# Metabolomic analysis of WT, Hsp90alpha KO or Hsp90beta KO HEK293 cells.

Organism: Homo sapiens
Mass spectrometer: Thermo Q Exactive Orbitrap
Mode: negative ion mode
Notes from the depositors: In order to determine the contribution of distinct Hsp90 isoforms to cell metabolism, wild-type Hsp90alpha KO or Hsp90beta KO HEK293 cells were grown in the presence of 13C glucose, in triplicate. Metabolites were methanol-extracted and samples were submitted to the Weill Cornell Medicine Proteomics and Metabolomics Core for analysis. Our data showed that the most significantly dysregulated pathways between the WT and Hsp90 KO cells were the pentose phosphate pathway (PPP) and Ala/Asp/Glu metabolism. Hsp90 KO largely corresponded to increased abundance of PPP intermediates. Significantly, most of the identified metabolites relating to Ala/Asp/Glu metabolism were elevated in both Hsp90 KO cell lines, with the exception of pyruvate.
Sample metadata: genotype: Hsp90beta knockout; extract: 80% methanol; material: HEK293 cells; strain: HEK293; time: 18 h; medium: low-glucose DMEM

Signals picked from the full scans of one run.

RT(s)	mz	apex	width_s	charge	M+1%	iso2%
805	163.051	2.7e4	19	-	-	-
806	91.031	4.0e4	10	-	-	-
806	910.010	3.8e4	11	-	-	-
806	505.935	3.8e4	11	-	-	-
806	112.529	3.6e4	9	-	-	-
806	211.134	3.5e4	21	-	-	-
806	113.266	2.9e4	6	-	-	-
807	598.951	9.3e4	16	-	-	-
807	313.995	5.0e4	23	-	-	-
807	167.035	4.4e4	30	-	-	-
807	139.017	4.2e4	74	-	-	-
807	310.985	3.9e4	24	-	-	-
807	600.958	3.6e4	9	-	-	-
807	467.985	3.2e4	9	-	-	-
809	502.979	3.1e5	15	-	-	-
809	625.952	1.8e5	16	-	-	-
809	193.953	7.9e4	34	-	-	-
809	429.994	4.6e4	10	-	-	-
809	211.061	4.3e4	71	-	-	-
809	157.014	3.6e4	115	-	-	-
809	133.041	3.5e4	18	-	-	-
809	90.011	2.9e4	28	-	-	-
809	197.057	2.6e4	13	-	-	-
810	503.982	2.6e5	15	1	50	-
810	742.078	2.0e5	18	1	25	-
810	522.954	6.8e4	14	-	-	-
810	78.957	6.1e4	19	-	-	-
810	96.973	5.7e4	20	-	-	-
810	915.026	4.0e4	9	-	-	-
810	167.010	3.5e4	37	-	-	-
810	88.012	3.1e4	35	-	-	-
810	373.577	2.9e4	8	-	-	-
810	116.940	2.7e4	14	-	-	-
810	101.376	2.7e4	8	-	-	-
810	199.072	2.7e4	13	-	-	-
810	100.751	2.6e4	5	-	-	-
811	165.019	5.7e4	56	-	-	-
811	840.063	5.6e4	14	-	-	-
811	424.977	4.8e4	16	-	-	-
811	128.040	3.6e4	15	-	-	-
811	601.961	3.2e4	8	-	-	-
811	194.989	3.0e4	14	-	-	-
811	194.890	3.0e4	11	-	-	-
812	95.976	4.9e4	62	-	-	-
812	140.072	3.2e4	29	-	-	-
812	622.943	3.2e4	10	-	-	-
812	145.026	3.1e4	48	-	-	-
814	275.089	1.1e5	15	-	-	-
814	620.937	6.4e4	14	-	-	-
814	157.025	5.5e4	287	-	-	-
814	180.067	3.6e4	95	-	-	-
814	118.023	3.0e4	38	-	-	-
815	292.868	1.0e5	24	-	-	-
815	254.913	6.9e4	28	-	-	-
815	91.031	4.3e4	20	-	-	-
815	119.025	3.5e4	34	-	-	-
816	436.044	6.3e4	19	-	-	-
816	126.936	3.4e4	84	-	-	-
817	370.990	1.1e5	11	-	-	-
817	334.880	5.4e4	15	-	-	-
817	194.943	5.3e4	19	-	-	-
817	294.928	3.3e4	13	-	-	-
817	276.937	3.0e4	14	-	-	-
819	152.986	9.5e4	15	-	-	-
819	272.019	5.4e4	10	-	-	-
819	135.030	2.8e4	45	-	-	-
819	169.098	2.7e4	8	-	-	-
819	178.940	2.7e4	5	-	-	-
819	158.009	2.6e4	11	-	-	-
820	194.900	4.4e4	58	-	-	-
820	163.040	4.3e4	60	-	-	-
820	261.073	4.1e4	13	-	-	-
820	163.015	3.6e4	253	-	-	-
820	128.072	3.3e4	69	-	-	-
820	340.072	2.8e4	15	-	-	-
821	175.044	3.4e4	14	-	-	-
821	234.158	2.7e4	19	-	-	-
822	275.010	2.0e5	18	-	-	-
822	162.056	5.3e4	240	-	-	-
822	128.040	3.5e4	13	-	-	-
824	308.978	8.1e4	33	-	-	-
824	372.986	6.8e4	20	-	-	-
824	344.039	6.3e4	18	-	-	-
824	597.967	6.0e4	16	-	-	-
824	505.005	5.5e4	19	-	-	-
824	387.972	4.4e4	15	-	-	-
824	182.046	4.1e4	253	-	-	-
824	173.046	3.2e4	74	-	-	-
824	170.082	2.9e4	13	-	-	-
825	155.002	3.3e5	20	-	-	-
825	289.995	2.6e5	14	-	-	-
825	405.021	2.3e5	13	1	38	-
825	306.574	6.7e4	14	-	-	-
825	905.096	6.1e4	24	-	-	-
825	732.117	5.6e4	21	-	-	-
825	369.977	4.4e4	13	-	-	-
825	239.067	3.0e4	28	-	-	-
825	423.993	2.9e4	11	-	-	-
826	710.134	2.4e5	18	1	48	14
826	499.988	1.8e5	16	-	-	-
